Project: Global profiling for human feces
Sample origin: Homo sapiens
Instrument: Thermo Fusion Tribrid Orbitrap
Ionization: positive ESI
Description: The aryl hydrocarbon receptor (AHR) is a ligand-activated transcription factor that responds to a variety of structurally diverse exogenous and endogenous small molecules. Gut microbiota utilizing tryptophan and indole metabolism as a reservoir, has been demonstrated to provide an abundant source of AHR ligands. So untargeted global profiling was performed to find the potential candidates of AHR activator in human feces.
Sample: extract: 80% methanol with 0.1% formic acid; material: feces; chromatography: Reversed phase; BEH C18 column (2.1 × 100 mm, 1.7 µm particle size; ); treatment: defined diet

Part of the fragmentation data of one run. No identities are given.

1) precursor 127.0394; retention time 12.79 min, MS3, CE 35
[54.9748, 14]
[127.0393, 100]

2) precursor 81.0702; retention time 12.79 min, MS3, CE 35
[50.3890, 70]
[52.7942, 66]
[53.7882, 70]
[54.7782, 65]
[55.5034, 75]
[55.8956, 71]
[56.0349, 69]
[58.7254, 100]
[58.9717, 76]
[59.2933, 75]
[61.6182, 87]
[62.4836, 90]
[66.1897, 81]
[66.9806, 79]
[69.4092, 69]
[72.7098, 91]
[74.8419, 81]

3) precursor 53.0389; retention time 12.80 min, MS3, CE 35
[50.3806, 100]
[51.0230, 93]

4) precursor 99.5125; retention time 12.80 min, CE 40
[56.9689, 94]
[76.9865, 100]

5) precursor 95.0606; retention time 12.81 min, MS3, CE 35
[53.9188, 9]
[54.0342, 19]
[68.0499, 21]
[78.2839, 10]
[95.0604, 100]

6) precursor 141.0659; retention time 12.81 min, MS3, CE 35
[53.4923, 55]
[95.0603, 100]
[96.0689, 70]

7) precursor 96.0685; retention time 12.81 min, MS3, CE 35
[54.0346, 89]
[68.0498, 100]
[81.0445, 58]

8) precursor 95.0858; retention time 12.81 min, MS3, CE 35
[50.7455, 68]
[51.2556, 66]
[51.4150, 73]
[58.0429, 71]
[59.6837, 70]
[60.6086, 64]
[64.9119, 83]
[65.0342, 73]
[65.0972, 74]
[67.0538, 100]
[67.8621, 65]
[70.5899, 72]
[71.8126, 65]
[77.7741, 83]
[77.8742, 76]
[80.8140, 70]
[81.1040, 72]
[81.4933, 82]
[85.6555, 78]
[87.5721, 71]
[91.5266, 68]
[92.4505, 79]

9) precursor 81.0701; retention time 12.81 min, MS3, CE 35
[59.8846, 97]
[73.3493, 100]

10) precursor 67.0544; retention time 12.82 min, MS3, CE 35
[50.3023, 73]
[51.3778, 81]
[51.4628, 85]
[55.7310, 85]
[56.9745, 100]
[56.9814, 90]
[57.0347, 99]
[59.2213, 92]
[62.3842, 71]
[62.7809, 97]
[63.8824, 78]
[63.9328, 79]
[65.3112, 93]

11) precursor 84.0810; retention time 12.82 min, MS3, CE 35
[50.1302, 61]
[53.0586, 68]
[55.5504, 80]
[55.8010, 100]
[57.6748, 61]
[59.5326, 67]
[61.3477, 62]
[61.4645, 74]
[64.9635, 64]
[66.1688, 68]
[67.1655, 64]
[68.0318, 62]
[68.8106, 71]
[76.1233, 73]
[78.3171, 72]
[79.8307, 63]
[84.0810, 72]

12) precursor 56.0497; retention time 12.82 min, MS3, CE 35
[50.6876, 84]
[52.7634, 88]
[54.3010, 100]

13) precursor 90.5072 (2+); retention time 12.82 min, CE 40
[55.6763, 12]
[56.9652, 18]
[57.9351, 100]
[66.8125, 11]
[67.7280, 13]
[72.0811, 61]
[83.5216, 12]
[97.0096, 29]
[100.4047, 12]
[115.9642, 81]
[116.9721, 49]
[117.1415, 11]
[131.2752, 13]
[131.6243, 12]
[133.9744, 21]
[138.7260, 12]

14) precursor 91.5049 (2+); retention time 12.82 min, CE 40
[58.2912, 28]
[59.9306, 100]
[60.3659, 34]
[65.0389, 38]
[70.2241, 32]
[72.7037, 33]
[117.9599, 64]
[178.2774, 64]

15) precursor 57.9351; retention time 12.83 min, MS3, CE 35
[58.0731, 100]

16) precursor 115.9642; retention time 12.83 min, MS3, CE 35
[74.9379, 100]
[92.0855, 85]

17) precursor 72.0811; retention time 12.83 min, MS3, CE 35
[63.5689, 100]
[64.9376, 93]

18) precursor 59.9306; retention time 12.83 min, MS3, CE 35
[53.4608, 92]
[53.8967, 88]
[54.1846, 100]

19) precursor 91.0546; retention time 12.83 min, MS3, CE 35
[51.0621, 79]
[51.2473, 78]
[51.7987, 85]
[52.0272, 88]
[52.7586, 87]
[58.5211, 97]
[58.7005, 88]
[59.1032, 84]
[60.6006, 82]
[62.8737, 82]
[68.6183, 94]
[71.0810, 83]
[71.6850, 80]
[73.2193, 80]
[74.1811, 94]
[74.4852, 84]
[76.9053, 100]
[77.8003, 96]
[81.4274, 90]
[83.0195, 99]
[84.8065, 88]

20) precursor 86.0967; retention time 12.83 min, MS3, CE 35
[68.7082, 85]
[72.7311, 100]

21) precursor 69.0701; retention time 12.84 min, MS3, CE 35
[50.0153, 92]
[50.7325, 75]
[50.7435, 72]
[51.6884, 77]
[51.6936, 97]
[52.4523, 74]
[52.4703, 84]
[52.4767, 75]
[53.4083, 81]
[53.6596, 78]
[53.7527, 70]
[56.4559, 88]
[60.5841, 100]
[61.1181, 78]
[66.5621, 77]
[67.0327, 99]

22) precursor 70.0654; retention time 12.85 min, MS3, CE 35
[70.0653, 100]

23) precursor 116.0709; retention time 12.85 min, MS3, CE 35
[77.0516, 100]
[97.0807, 91]

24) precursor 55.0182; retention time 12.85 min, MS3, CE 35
[50.5360, 100]
[52.7149, 89]

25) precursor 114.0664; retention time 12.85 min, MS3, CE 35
[83.9955, 85]
[95.8223, 100]
[99.3103, 100]

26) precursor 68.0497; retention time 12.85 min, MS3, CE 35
[50.3395, 94]
[52.0899, 82]
[53.9207, 99]
[53.9417, 93]
[54.1866, 84]
[56.1531, 81]
[60.9449, 100]
[61.9492, 88]
[62.7200, 92]
[62.8268, 85]
[63.2689, 100]
[65.7063, 81]

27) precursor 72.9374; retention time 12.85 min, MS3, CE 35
[53.6124, 78]
[54.9493, 73]
[55.0799, 76]
[55.3892, 76]
[58.9076, 77]
[59.2656, 80]
[59.6734, 93]
[61.4456, 85]
[61.9523, 79]
[61.9597, 82]
[62.4576, 81]
[62.7345, 100]
[65.4079, 74]
[65.4612, 79]
[68.1444, 82]

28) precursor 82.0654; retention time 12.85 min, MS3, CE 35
[50.1867, 45]
[53.0154, 46]
[55.0545, 100]
[56.3540, 43]
[56.7829, 54]
[57.3930, 56]
[59.5992, 45]
[59.8003, 45]
[60.7008, 48]
[62.4767, 50]
[64.5613, 54]
[65.3361, 41]
[66.9739, 51]
[70.1243, 49]
[73.0724, 48]
[78.3539, 47]
[78.5677, 41]
[80.0549, 47]

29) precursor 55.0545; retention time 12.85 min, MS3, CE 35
[50.5421, 99]
[51.1808, 100]
[51.2997, 96]
[51.7427, 88]
[51.9639, 78]
[52.4491, 87]

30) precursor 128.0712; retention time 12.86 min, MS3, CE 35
[52.8888, 81]
[53.0562, 91]
[53.3732, 75]
[54.7233, 85]
[55.5759, 75]
[56.9347, 79]
[62.7240, 82]
[64.3381, 100]
[68.1511, 85]
[70.9543, 81]
[73.5625, 75]
[84.1643, 79]
[90.0190, 70]
[92.0515, 73]
[93.7162, 73]
[96.0309, 87]
[97.6742, 75]
[99.2061, 79]
[103.8613, 77]
[111.0701, 95]
[119.1370, 88]
[122.8121, 82]

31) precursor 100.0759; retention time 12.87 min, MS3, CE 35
[56.0498, 38]
[78.3190, 18]
[80.2368, 13]
[100.0758, 100]

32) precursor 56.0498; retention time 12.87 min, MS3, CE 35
[50.2296, 70]
[51.4823, 76]
[51.4876, 93]
[52.6965, 72]
[54.4314, 70]
[56.0496, 100]

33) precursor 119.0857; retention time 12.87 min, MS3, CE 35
[65.0389, 5]
[77.0391, 7]
[79.0545, 11]
[91.0544, 100]
[93.0700, 5]
[95.0492, 7]
[103.0545, 12]
[104.0620, 17]
[115.0550, 5]
[117.0698, 16]
[119.0855, 67]

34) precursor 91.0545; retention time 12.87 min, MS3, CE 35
[54.0535, 5]
[65.0390, 50]
[69.2688, 5]
[79.1041, 5]
[89.0388, 8]
[91.0544, 100]

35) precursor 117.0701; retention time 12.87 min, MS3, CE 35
[51.4240, 50]
[65.2448, 45]
[91.0542, 94]
[106.6852, 46]
[115.0550, 94]
[117.0705, 100]

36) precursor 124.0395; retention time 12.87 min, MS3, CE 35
[53.4719, 8]
[78.0341, 36]
[80.0498, 49]
[96.0447, 16]
[124.0396, 100]

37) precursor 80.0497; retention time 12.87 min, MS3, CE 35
[53.0389, 18]
[80.0496, 100]

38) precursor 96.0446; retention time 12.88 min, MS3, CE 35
[66.3031, 7]
[68.0496, 8]
[78.0342, 15]
[96.0445, 100]

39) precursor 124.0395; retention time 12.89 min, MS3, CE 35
[78.0341, 24]
[80.0495, 41]
[96.0452, 8]
[124.0395, 100]

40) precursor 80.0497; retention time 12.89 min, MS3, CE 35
[53.0388, 15]
[80.0497, 100]

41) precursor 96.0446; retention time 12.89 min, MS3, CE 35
[68.0497, 14]
[78.0340, 16]
[84.0833, 6]
[88.2215, 6]
[96.0444, 100]

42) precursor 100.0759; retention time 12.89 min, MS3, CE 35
[51.6463, 13]
[56.0500, 46]
[92.1005, 13]
[100.0759, 100]

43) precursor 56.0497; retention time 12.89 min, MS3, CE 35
[50.7504, 28]
[51.1954, 30]
[52.0510, 26]
[53.5644, 27]
[56.0498, 100]

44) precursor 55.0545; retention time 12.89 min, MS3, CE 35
[50.0078, 89]
[51.2261, 96]
[51.9945, 100]
[53.1403, 84]

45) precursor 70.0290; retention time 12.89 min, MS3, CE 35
[55.1905, 81]
[56.7245, 75]
[56.8536, 79]
[57.0955, 70]
[59.9793, 84]
[65.3588, 100]
[67.5320, 80]
[67.7555, 73]

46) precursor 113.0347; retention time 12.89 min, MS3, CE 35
[51.3762, 66]
[54.9022, 65]
[56.2263, 69]
[57.2075, 76]
[61.5314, 82]
[63.4377, 71]
[68.1357, 69]
[77.7194, 75]
[78.7698, 76]
[80.7933, 100]
[85.4971, 80]
[85.7057, 63]
[88.2429, 75]
[97.9037, 69]
[99.1768, 80]
[99.2751, 90]
[100.7793, 69]
[101.3128, 75]

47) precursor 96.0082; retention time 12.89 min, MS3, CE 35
[67.4562, 89]
[67.7416, 100]

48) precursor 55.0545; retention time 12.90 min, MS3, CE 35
[50.9397, 100]
[51.0364, 80]
[51.5759, 81]
[53.2137, 91]
[53.4495, 78]

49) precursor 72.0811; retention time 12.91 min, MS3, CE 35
[55.0544, 33]
[57.0578, 39]
[72.0809, 100]

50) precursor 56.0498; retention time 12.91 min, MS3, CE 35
[50.2592, 39]
[50.3228, 40]
[52.1616, 47]
[52.6532, 52]
[53.1112, 40]
[53.3239, 41]
[54.2816, 47]
[56.0500, 100]

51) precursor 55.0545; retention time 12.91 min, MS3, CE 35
[50.6493, 100]
[51.4579, 88]
[51.8781, 91]
[52.8155, 89]

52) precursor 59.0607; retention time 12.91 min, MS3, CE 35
[50.2827, 100]
[50.5715, 81]
[51.5711, 80]
[53.0591, 92]
[54.1776, 77]
[54.4058, 85]
[56.3002, 87]

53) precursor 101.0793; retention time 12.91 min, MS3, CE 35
[51.6499, 90]
[55.5596, 85]
[56.4930, 90]
[58.7042, 82]
[59.0721, 86]
[61.4503, 85]
[66.3392, 84]
[67.8675, 91]
[70.7895, 87]
[72.1137, 100]
[72.6775, 83]
[74.1078, 82]
[75.5304, 85]
[75.6904, 87]
[76.7338, 89]
[79.4998, 92]
[84.0561, 83]
[85.0739, 82]
[85.0962, 96]
[89.0130, 72]
[90.5479, 85]
[96.6210, 93]

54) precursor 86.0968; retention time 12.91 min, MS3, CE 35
[54.3918, 76]
[55.8245, 66]
[57.2291, 60]
[59.0653, 68]
[59.4972, 60]
[59.5071, 58]
[61.1973, 64]
[61.7158, 62]
[62.0294, 67]
[65.1119, 100]
[69.0690, 58]
[69.8020, 65]
[74.1012, 82]
[74.2140, 75]
[81.4480, 82]
[82.3085, 66]
[82.5595, 59]

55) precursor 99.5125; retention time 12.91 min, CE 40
[52.9578, 90]
[56.0496, 100]
[57.0450, 83]
[81.0450, 79]

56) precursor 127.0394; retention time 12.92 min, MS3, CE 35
[69.8923, 20]
[127.0388, 100]

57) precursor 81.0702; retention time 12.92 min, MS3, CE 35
[50.6641, 81]
[50.9729, 75]
[51.6051, 80]
[55.9027, 72]
[57.9741, 76]
[58.7367, 88]
[59.0299, 82]
[59.1931, 80]
[62.4762, 78]
[63.3054, 81]
[63.8294, 84]
[65.1880, 73]
[68.1431, 89]
[68.4520, 79]
[68.9640, 86]
[69.3977, 93]
[73.9244, 82]
[79.0547, 100]
[79.1754, 91]

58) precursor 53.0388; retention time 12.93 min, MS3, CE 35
[51.3240, 100]

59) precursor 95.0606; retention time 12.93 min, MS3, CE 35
[54.0342, 25]
[63.1495, 9]
[68.0500, 22]
[95.0607, 100]

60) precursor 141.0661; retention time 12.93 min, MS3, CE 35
[54.3868, 63]
[54.5801, 66]
[95.0606, 83]
[141.0660, 100]
